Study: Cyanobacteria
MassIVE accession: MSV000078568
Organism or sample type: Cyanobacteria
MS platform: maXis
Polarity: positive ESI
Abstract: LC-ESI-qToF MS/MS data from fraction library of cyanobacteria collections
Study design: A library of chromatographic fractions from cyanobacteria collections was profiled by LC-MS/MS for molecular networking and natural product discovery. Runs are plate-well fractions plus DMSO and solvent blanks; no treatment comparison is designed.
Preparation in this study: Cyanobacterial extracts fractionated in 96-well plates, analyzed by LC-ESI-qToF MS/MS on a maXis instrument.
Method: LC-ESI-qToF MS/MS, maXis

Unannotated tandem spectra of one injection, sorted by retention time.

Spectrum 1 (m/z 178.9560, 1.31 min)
98.9954[6]
101.0030[100]
102.0035[6]
103.0049[5]
107.0463[6]
108.9976[6]
109.9960[5]
115.9887[7]
116.0026[7]
117.9979[10]
119.0116[4]
132.0059[7]
134.9559[6]
137.0008[7]
137.1021[8]
137.9982[16]
139.9617[4]
140.0088[5]
141.0029[4]
145.9997[6]
147.0070[20]
147.0816[5]
152.9726[6]
158.0015[5]
158.9665[5]
159.1176[7]
162.9747[8]
168.0150[5]

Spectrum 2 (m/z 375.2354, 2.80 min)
105.0735[42]
128.0555[38]
131.0860[41]
134.9968[41]
137.0600[40]
141.1433[42]
171.1163[57]
173.1379[54]
181.1219[38]
185.0978[37]
185.1303[38]
199.0243[37]
211.1133[43]
235.0606[40]
269.0507[43]
272.1045[48]
278.1145[38]
281.1891[71]
291.0506[38]
296.9462[37]
297.1393[38]
299.1929[37]
311.2027[37]
313.2032[41]
339.1823[44]
344.1871[56]
357.2195[42]
373.1967[100]

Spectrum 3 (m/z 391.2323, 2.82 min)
92.0019[14]
118.0712[15]
146.1081[14]
149.0246[24]
149.0960[13]
161.0270[14]
189.1041[14]
197.1295[16]
198.1129[13]
233.1215[14]
297.1416[18]
313.1400[17]
329.1457[14]
331.1877[25]
333.2050[15]
341.1712[17]
343.1873[14]
355.1859[15]
357.1047[22]
359.1834[40]
371.1779[21]
373.1970[79]
374.2017[20]
375.2073[16]
377.1511[14]
389.1407[19]
389.1963[100]
389.2524[36]

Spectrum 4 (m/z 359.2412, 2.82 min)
145.0996[72]
150.9972[59]
152.0823[68]
163.0864[61]
168.0998[77]
173.1407[71]
183.1248[62]
184.1163[60]
185.1329[56]
193.1064[72]
194.1364[65]
195.1201[72]
223.1156[60]
230.1278[56]
233.1138[65]
239.1064[66]
240.0705[55]
245.1160[55]
253.1922[100]
268.1180[62]
271.2190[61]
276.1237[66]
281.1877[61]
282.1958[59]
290.1957[55]
300.2022[90]
343.1725[66]
357.2012[74]

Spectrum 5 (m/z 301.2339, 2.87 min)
117.0712[15]
121.0608[16]
143.0886[16]
145.0992[23]
147.0785[17]
157.1006[20]
163.1452[13]
169.0662[15]
169.1007[19]
175.1110[21]
179.0861[16]
183.1160[24]
189.1285[25]
197.1294[32]
199.1437[14]
201.1260[23]
217.1578[16]
223.1489[24]
239.1788[19]
241.1554[49]
241.1958[13]
255.2076[20]
259.2036[18]
265.1955[25]
281.1908[17]
283.2053[100]
285.2116[17]
299.1969[31]

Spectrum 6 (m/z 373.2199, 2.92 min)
95.0928[38]
120.0558[42]
156.0990[36]
157.1048[57]
159.1114[38]
177.0894[34]
183.1225[50]
189.0907[38]
192.0684[34]
194.1228[34]
195.1167[39]
198.1300[37]
203.1214[34]
209.1291[66]
228.0711[34]
237.0895[37]
253.1301[34]
267.1385[38]
275.1627[34]
297.1386[40]
297.1853[38]
313.1768[72]
314.1974[34]
333.2090[41]
338.2075[36]
358.2032[41]
365.0833[36]
371.1832[100]

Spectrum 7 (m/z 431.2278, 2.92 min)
147.0390[48]
166.1322[52]
169.1011[48]
180.0915[48]
189.0853[51]
197.1398[69]
204.0981[51]
212.1006[53]
223.1067[100]
232.1429[85]
257.1526[67]
269.1490[82]
276.1108[53]
277.1169[46]
288.1219[46]
312.1480[60]
316.1580[51]
345.1097[62]
353.1679[61]
370.1231[50]
371.1451[76]
378.1323[52]
395.1514[58]
399.2205[47]
403.2057[68]
414.1897[55]
416.2089[49]
418.1167[52]

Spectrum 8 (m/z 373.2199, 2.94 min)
117.0675[31]
134.0991[33]
159.1129[29]
167.0864[29]
173.1318[45]
191.0714[31]
193.1011[42]
197.1313[53]
205.1237[34]
209.1283[65]
213.1585[30]
225.0664[31]
227.1074[30]
233.0776[32]
242.2028[32]
247.0985[34]
251.1803[34]
254.1334[30]
259.2043[35]
267.1793[42]
271.1341[40]
297.1805[32]
313.1760[100]
341.2147[30]
354.1761[41]
356.1905[48]
357.2029[44]
371.1821[64]

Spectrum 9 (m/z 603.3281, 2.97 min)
97.0254[9]
107.0853[8]
110.0710[8]
191.0328[9]
195.0998[8]
201.0879[16]
207.0021[9]
208.7666[9]
229.1540[10]
268.1182[8]
293.1116[10]
296.1371[14]
300.1955[10]
313.1391[100]
314.1460[12]
328.1575[9]
344.0986[12]
358.1774[8]
358.2226[8]
381.1717[9]
383.2257[9]
405.1817[9]
425.2138[10]
459.8112[8]
479.1122[8]
499.0768[9]
530.1885[8]
603.3311[9]

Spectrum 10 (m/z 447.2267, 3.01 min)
173.0569[7]
202.0591[6]
258.1606[6]
259.1701[6]
282.1239[5]
283.1388[5]
309.1094[6]
310.1119[9]
327.1185[24]
328.1160[8]
337.1412[8]
337.1772[5]
347.1833[6]
353.1719[22]
355.1497[6]
370.1400[7]
371.1815[9]
387.1416[100]
388.1430[24]
389.1466[8]
389.1819[6]
397.1695[6]
397.1958[13]
398.1981[5]
399.1277[6]
413.1915[20]
417.1847[5]
445.1969[6]

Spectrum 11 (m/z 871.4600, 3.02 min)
208.0452[6]
259.1268[7]
267.0794[5]
284.1227[5]
309.1087[11]
310.1176[8]
327.1224[10]
328.1267[7]
337.1777[5]
353.1703[15]
354.1736[6]
358.1316[6]
387.1413[30]
388.1411[8]
397.1952[6]
401.0684[7]
413.2285[10]
431.1917[6]
435.2131[6]
444.1671[6]
445.1809[7]
447.1975[100]
448.2017[26]
449.2119[11]
465.1852[6]
477.2237[16]
478.2264[6]
489.2034[5]

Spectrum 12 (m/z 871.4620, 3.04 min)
161.0974[6]
265.0960[5]
309.1057[5]
310.1169[7]
327.1173[11]
329.1199[5]
338.1845[4]
339.1495[4]
353.1691[8]
369.1273[6]
371.1712[6]
387.1400[14]
389.1843[9]
401.0578[4]
406.1586[4]
407.1257[4]
413.2271[19]
414.2287[8]
421.2094[5]
423.2022[5]
445.1796[6]
446.1887[4]
447.1974[100]
448.2018[24]
449.2090[5]
477.2290[18]
478.2271[9]
479.2302[6]

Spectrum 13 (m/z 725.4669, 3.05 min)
227.1006[7]
254.1952[5]
267.1703[6]
269.1889[8]
317.2091[6]
335.2234[7]
355.1868[11]
357.1647[7]
357.2020[100]
358.2079[30]
359.2170[36]
360.2185[8]
361.2321[6]
362.2352[5]
365.0785[5]
371.1793[8]
373.1967[17]
374.2047[6]
375.2121[15]
376.2124[12]
377.2228[9]
387.1779[10]
388.1712[5]
389.1932[36]
390.1953[12]
391.2101[15]
393.2262[9]
447.2028[7]

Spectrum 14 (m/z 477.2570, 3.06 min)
92.0820[6]
132.9790[8]
136.1250[6]
147.1150[9]
171.0774[6]
175.1113[6]
175.1481[6]
177.1234[6]
178.9927[6]
181.0136[8]
189.1287[6]
210.1024[7]
224.0229[6]
241.1576[6]
252.1817[7]
257.7131[6]
296.0483[10]
322.1569[7]
353.2082[14]
388.1137[7]
391.1397[8]
403.2369[6]
413.2299[100]
414.2332[24]
414.3375[7]
419.1679[7]
460.2844[7]
475.7465[7]

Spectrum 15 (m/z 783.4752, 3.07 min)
310.1173[3]
311.1632[3]
327.1205[6]
331.1877[6]
332.2036[4]
341.2087[4]
353.1742[4]
357.2036[100]
357.2645[3]
358.2057[30]
359.2186[56]
360.2200[12]
361.2251[5]
363.1749[5]
373.2027[5]
387.1391[7]
387.1711[3]
388.1454[4]
389.1940[8]
391.2073[21]
392.2142[5]
417.2267[8]
431.2020[4]
433.2194[7]
447.1974[33]
448.2028[16]
449.2063[6]

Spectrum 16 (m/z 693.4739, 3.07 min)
357.2037[100]
358.2072[25]
359.2168[18]
360.2205[5]

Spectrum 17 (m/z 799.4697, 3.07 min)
273.1464[8]
275.1553[10]
341.1784[12]
342.1705[11]
351.1479[9]
357.2040[18]
359.2186[8]
371.1826[8]
373.1969[38]
374.2015[24]
375.2143[100]
376.2176[27]
377.2225[24]
387.1502[9]
389.1941[19]
390.1965[11]
391.1987[8]
405.1914[13]
413.1909[9]
415.2224[10]
417.2229[8]
431.2047[13]
433.1609[9]
433.2210[22]
447.2000[45]
448.1997[16]
449.2067[10]
467.2003[8]

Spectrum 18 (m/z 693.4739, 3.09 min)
357.2036[100]
358.2062[25]
359.2163[19]
360.2203[4]

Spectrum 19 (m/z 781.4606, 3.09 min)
258.1574[9]
311.1569[8]
337.1407[12]
337.1729[8]
339.1960[8]
355.1876[11]
357.2048[100]
358.2033[32]
359.2180[41]
360.2180[17]
369.1657[11]
371.1775[7]
373.1913[11]
375.2077[8]
387.1454[9]
387.2026[9]
389.1933[24]
411.1723[8]
413.1875[11]
415.2096[10]
417.2219[25]
425.1548[8]
431.2025[23]
433.2172[17]
435.2217[7]
443.1566[7]
447.1982[36]
448.2018[12]

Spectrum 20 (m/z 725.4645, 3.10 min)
233.1137[5]
273.1447[4]
281.2190[4]
329.1702[8]
331.1766[4]
340.1981[5]
343.1829[4]
355.1864[9]
357.2025[100]
358.2066[39]
359.2184[34]
360.2172[8]
361.1916[5]
361.2324[4]
371.1863[11]
372.1889[6]
373.1971[26]
375.2104[33]
376.2166[11]
377.2280[5]
387.1771[6]
389.1923[41]
390.1942[9]
391.2085[31]
392.2112[8]
393.2197[11]
407.2145[4]
409.2086[6]

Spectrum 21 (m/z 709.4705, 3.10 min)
357.2032[100]
358.2048[32]
359.2182[26]
360.2171[7]
371.1787[6]
372.1873[3]
373.1960[15]
374.2013[4]
375.2132[31]
376.2195[9]
377.2244[3]

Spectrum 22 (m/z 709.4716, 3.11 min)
357.2026[100]
358.2063[25]
359.2146[11]
373.1942[11]
374.2018[5]
375.2119[19]
376.2172[6]

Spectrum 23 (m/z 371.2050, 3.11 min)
145.0971[45]
150.0962[43]
172.0842[45]
177.0969[45]
183.1132[58]
197.1374[43]
199.1091[58]
213.0982[43]
223.1154[45]
227.1460[44]
229.0935[58]
259.1259[51]
271.1314[43]
288.2058[46]
295.1637[52]
313.1324[43]
313.1777[98]
314.1786[53]
335.2273[46]
341.1711[50]
341.2030[45]
345.1435[46]
348.6978[45]
352.1992[48]
355.1835[51]
356.1901[74]
369.1587[92]
369.2236[100]

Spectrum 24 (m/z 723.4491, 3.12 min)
357.2026[100]
358.2047[26]
359.2106[10]
373.1931[6]
375.2120[9]
387.1738[4]
389.1909[9]
391.2113[12]

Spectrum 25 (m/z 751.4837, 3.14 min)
245.1130[4]
340.1989[5]
341.2068[4]
353.1804[5]
357.2028[100]
358.2052[26]
359.2172[15]
360.2223[8]
364.1852[5]
371.1226[5]
373.2043[6]
375.2155[5]
385.1861[4]
389.1946[6]
392.2018[4]
398.1985[4]
399.2136[6]
401.2306[9]
402.2365[5]
407.1998[5]
415.2068[20]
416.2077[5]
417.2239[65]
418.2281[14]
419.2368[5]
420.2389[4]
431.2177[5]
433.2141[6]

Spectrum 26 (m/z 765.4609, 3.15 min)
185.1294[10]
273.1440[10]
341.1741[14]
357.2025[100]
358.2054[22]
359.2176[21]
363.1736[14]
369.1319[10]
371.1877[13]
373.1980[31]
374.2041[19]
375.2122[56]
389.1950[10]
397.1987[10]
399.2107[11]
401.2306[26]
411.1957[11]
413.1845[11]
415.2101[16]
417.2235[56]
418.2274[15]
419.2390[9]
421.1882[9]
423.1874[9]
431.2023[62]
432.2113[10]
433.2171[35]
434.2333[9]

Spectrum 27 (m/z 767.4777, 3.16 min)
303.1576[7]
341.1700[10]
342.1761[7]
357.2032[32]
358.2041[8]
359.2179[17]
360.2237[7]
363.1767[7]
371.1855[16]
372.1863[7]
373.1991[36]
374.1934[12]
375.2142[70]
376.2188[16]
389.1876[8]
399.2113[14]
401.2277[22]
402.2293[7]
403.1621[7]
405.1977[7]
415.2086[12]
417.2236[100]
418.2274[21]
429.1855[10]
431.2058[25]
433.2185[34]
435.2346[9]
765.4129[6]

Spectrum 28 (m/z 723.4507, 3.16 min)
192.1116[12]
269.0674[12]
315.1916[11]
319.1545[12]
331.1862[15]
337.1471[9]
341.2140[14]
343.1242[11]
347.1790[12]
355.1894[15]
357.2029[79]
358.1999[15]
359.1386[15]
359.2191[100]
360.2209[9]
361.2358[12]
371.1841[27]
373.1979[49]
374.1950[15]
375.2129[99]
376.2127[13]
377.2289[8]
387.1698[17]
389.1947[28]
390.1975[21]
391.2049[14]
393.2221[9]
401.2277[13]

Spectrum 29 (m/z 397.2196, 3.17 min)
129.9246[45]
147.0792[37]
159.0737[39]
160.1195[53]
167.0826[51]
171.1139[60]
177.0920[41]
194.0730[39]
196.0684[40]
200.1511[40]
212.1528[43]
219.0773[40]
247.1736[39]
253.1564[39]
289.2222[45]
299.2015[53]
316.1977[54]
317.2065[58]
318.6573[51]
319.2190[43]
323.0806[39]
341.2005[39]
345.1776[40]
347.1063[42]
357.2022[85]
359.2135[100]
376.2079[43]
377.2236[52]

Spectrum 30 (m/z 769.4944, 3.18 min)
325.1783[5]
341.1730[5]
341.2092[5]
345.1829[4]
355.1898[6]
357.2023[19]
358.2142[5]
361.1672[4]
363.1785[9]
367.1585[4]
373.1978[28]
374.2020[17]
375.2125[72]
376.2176[14]
378.2188[5]
389.1930[8]
397.1931[5]
401.2278[8]
415.2079[7]
416.2114[6]
417.2253[100]
418.2261[29]
419.2325[7]
431.2047[20]
432.2059[6]
433.2163[8]
436.2380[5]
447.1957[5]

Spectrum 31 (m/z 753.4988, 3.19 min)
169.0198[5]
288.1592[5]
347.1826[5]
357.2027[53]
358.2050[19]
358.2531[5]
359.2169[21]
360.2238[9]
361.1605[6]
361.2331[8]
363.1773[10]
373.1986[22]
374.2032[9]
375.2137[42]
376.2154[11]
389.1912[4]
399.2137[12]
401.2293[35]
402.2328[17]
403.2318[8]
405.1894[5]
407.2013[5]
415.2091[6]
417.2254[100]
418.2277[42]
419.2297[8]
421.2429[4]
431.2032[6]

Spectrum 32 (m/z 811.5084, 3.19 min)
337.1830[7]
356.1922[4]
357.2065[4]
373.2029[5]
375.2163[4]
383.1872[3]
401.1600[3]
401.2284[18]
402.2346[6]
407.2074[3]
414.1876[4]
415.2109[8]
416.2126[3]
417.2245[100]
417.9628[3]
418.2266[32]
419.2356[6]
420.2334[3]
421.2540[4]
423.1938[4]
431.2047[11]
432.2027[6]
433.2169[8]
434.2209[4]
459.2345[3]
461.2088[5]
477.1917[4]
613.1746[4]

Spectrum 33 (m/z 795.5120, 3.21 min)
401.2299[100]
402.2323[18]
403.2350[4]
417.2239[29]
418.2261[6]

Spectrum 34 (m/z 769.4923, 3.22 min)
287.1639[5]
356.1961[7]
357.2061[11]
359.2100[9]
363.1820[6]
371.1799[14]
373.1964[53]
374.2008[23]
375.2145[100]
376.2171[35]
377.2234[8]
389.1885[9]
391.2072[18]
392.2117[7]
399.2112[8]
401.2277[40]
402.2320[18]
406.2125[5]
407.2021[6]
415.2104[12]
417.2238[99]
418.2267[29]
419.2360[8]
420.2287[7]
421.1744[7]
431.2037[11]
433.2221[9]
447.1971[11]

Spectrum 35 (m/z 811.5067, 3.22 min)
397.1890[4]
401.2287[19]
402.2310[7]
415.2055[6]
416.2194[3]
417.2249[100]
418.2283[21]
419.2285[5]
420.2388[3]
431.2011[9]
432.2053[4]
433.2156[5]
435.2318[3]
447.1895[5]
479.1998[3]

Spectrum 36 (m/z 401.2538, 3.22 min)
131.0865[5]
265.1976[5]
286.2138[4]
332.1461[5]
341.2104[10]
357.2049[6]
358.2014[5]
359.2176[6]
383.1446[5]
399.2136[100]

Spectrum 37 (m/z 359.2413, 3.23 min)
105.0689[11]
129.0700[9]
137.0976[9]
143.0852[17]
152.1171[10]
165.0667[13]
169.0981[18]
171.1140[12]
183.1139[9]
192.0935[9]
195.1162[11]
197.1303[20]
205.0876[9]
207.1201[9]
209.1284[10]
213.1597[9]
248.1541[9]
251.1792[9]
263.1780[10]
281.1861[25]
282.1944[11]
283.2025[22]
299.1996[11]
300.2008[10]
317.1342[17]
339.1927[10]
343.2243[9]
357.2025[100]

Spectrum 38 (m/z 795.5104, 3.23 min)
399.2141[7]
401.2297[100]
402.2327[23]
403.2360[5]
417.2243[21]
418.2260[9]

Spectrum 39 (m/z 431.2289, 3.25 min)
113.0323[11]
152.0655[10]
155.0143[11]
171.1192[10]
212.1529[11]
242.0884[11]
263.1308[10]
283.1018[10]
297.0804[10]
299.2038[11]
311.1319[10]
330.1326[10]
337.1733[28]
353.1694[50]
355.1932[21]
355.2728[10]
357.2035[10]
361.2045[15]
369.1756[27]
371.1752[15]
373.1562[11]
373.1965[20]
397.1986[100]
399.2025[16]
401.1926[20]
413.1857[14]
415.1971[12]
429.1873[27]

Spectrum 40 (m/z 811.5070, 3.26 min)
341.1672[4]
353.1739[4]
373.1997[3]
396.1912[4]
397.1973[5]
399.2175[6]
401.1898[3]
401.2307[27]
402.2301[10]
413.1906[5]
415.2073[8]
416.2124[7]
417.2239[100]
418.2280[24]
419.2325[5]
420.1963[3]
423.1938[4]
431.2043[12]
432.2085[8]
433.2158[7]
434.2271[3]
447.1944[9]
448.1975[4]
469.1775[7]

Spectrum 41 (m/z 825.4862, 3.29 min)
245.0769[4]
337.1385[4]
337.1758[5]
343.1205[7]
353.1709[8]
354.1736[5]
369.1646[6]
371.1830[5]
373.1845[3]
395.1790[5]
399.2071[4]
401.2284[57]
402.2323[19]
403.2336[4]
413.1927[18]
417.2233[8]
429.1884[4]
431.2014[9]
432.2054[3]
433.2248[8]
435.2401[5]
445.1805[6]
447.1981[100]
448.2031[20]
449.2058[6]
469.1839[5]
489.2445[5]
493.2209[4]

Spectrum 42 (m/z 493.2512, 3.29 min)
122.1031[9]
183.1218[9]
207.1485[8]
223.1131[8]
227.1797[9]
232.9533[8]
242.0544[9]
271.1344[8]
299.2039[9]
300.2132[12]
343.1917[10]
350.1531[8]
371.1314[8]
384.0993[8]
385.1022[8]
389.1475[8]
391.1746[9]
393.2316[10]
414.1958[11]
416.2191[8]
417.2214[100]
418.2274[45]
419.2245[14]
433.1948[15]
436.2197[8]
449.1585[9]
479.1983[8]
491.2914[10]

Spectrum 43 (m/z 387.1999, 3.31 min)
119.0855[8]
137.0532[8]
142.0776[11]
153.0674[8]
159.1183[8]
168.0950[9]
171.1150[10]
175.1200[8]
180.0970[10]
185.0938[10]
187.1129[22]
191.0605[9]
192.0950[10]
193.0979[10]
199.0780[8]
211.1090[13]
215.1084[8]
233.1176[100]
259.0891[8]
295.1729[10]
328.1399[8]
329.1698[14]
337.1790[15]
342.1529[8]
353.1729[15]
355.1902[10]
355.7117[8]
371.1877[11]

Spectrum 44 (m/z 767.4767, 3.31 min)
154.9995[4]
286.1525[5]
309.1846[4]
339.1891[4]
341.1725[7]
353.1732[5]
354.1751[4]
357.2000[4]
359.2158[6]
363.1808[5]
371.1818[15]
372.1839[5]
373.1974[36]
374.2014[11]
375.2132[100]
376.2162[17]
377.1255[7]
377.2229[6]
387.1766[21]
388.1786[5]
397.1958[5]
401.2282[10]
415.2054[12]
417.2234[38]
418.2271[14]
419.2234[5]
423.1992[5]
447.1978[7]

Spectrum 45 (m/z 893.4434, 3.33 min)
104.9913[19]
186.1065[8]
210.9980[8]
225.0820[8]
267.0571[12]
268.1087[8]
279.0548[8]
283.0947[8]
295.1028[9]
309.1355[8]
331.0860[12]
347.1597[9]
349.1197[8]
351.1250[8]
353.1699[10]
361.1779[9]
375.1473[12]
375.2249[10]
407.1390[11]
419.1812[23]
435.1753[41]
447.1954[16]
448.2032[9]
452.1742[14]
469.1804[100]
470.1842[15]
537.1484[8]
747.1487[9]

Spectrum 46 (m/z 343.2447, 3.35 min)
111.0843[6]
119.0895[6]
131.0855[5]
141.0915[6]
142.0771[6]
157.1046[7]
158.1115[6]
167.0844[7]
169.0983[9]
171.1161[9]
183.1216[7]
185.1368[6]
194.1052[10]
197.1333[8]
207.1128[6]
210.1369[8]
211.1451[6]
222.1718[6]
223.1479[13]
235.1602[6]
253.1596[9]
253.1912[6]
265.1942[11]
267.2034[6]
283.2060[29]
284.2082[6]
341.1659[8]
341.2076[100]

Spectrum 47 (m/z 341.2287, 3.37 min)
111.0837[26]
119.0961[23]
145.0990[36]
157.1058[22]
173.1316[37]
181.0983[23]
187.1483[35]
195.1169[40]
197.1300[25]
199.1057[23]
223.1452[36]
239.9318[22]
240.0706[23]
240.1538[23]
240.1816[22]
249.0759[41]
257.0717[26]
259.1047[23]
261.0783[25]
265.1971[56]
266.1978[23]
277.9453[22]
281.1909[35]
283.1278[27]
283.2035[100]
304.8816[28]
325.2140[23]
339.1866[49]

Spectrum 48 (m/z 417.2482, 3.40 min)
118.0410[14]
136.0857[17]
137.0950[17]
175.0772[14]
198.1355[17]
205.0885[18]
211.0672[15]
255.1420[18]
267.2099[17]
281.1859[26]
283.2043[25]
286.2233[14]
315.1326[14]
315.2174[16]
338.1889[14]
339.1520[39]
339.1850[20]
341.2088[100]
342.2095[27]
343.2228[53]
355.1882[50]
371.2032[17]
375.2155[16]
397.1890[24]
398.2005[30]
399.2090[28]
400.2158[27]
415.2084[92]

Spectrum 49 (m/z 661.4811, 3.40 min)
341.2080[92]
342.2104[23]
343.2236[100]
344.2268[18]

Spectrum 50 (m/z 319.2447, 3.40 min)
105.0690[54]
111.0786[51]
121.0986[47]
128.0612[46]
133.0980[69]
135.1165[51]
139.1126[40]
143.0848[52]
151.1101[44]
159.1164[78]
171.1174[68]
173.0961[49]
183.1124[60]
187.1481[40]
195.1133[51]
197.1284[56]
209.1533[51]
215.1427[57]
218.1622[55]
239.1798[70]
241.1606[84]
242.1655[45]
259.1681[60]
283.2050[100]
285.2237[49]
299.1983[51]
301.2163[81]
317.2126[99]

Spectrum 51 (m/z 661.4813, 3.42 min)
340.1664[3]
341.2081[100]
342.2107[24]
342.2672[3]
343.2233[67]
344.2268[13]
345.2361[11]
346.2416[3]
359.2205[4]
361.2351[7]
399.2123[4]
413.2408[3]
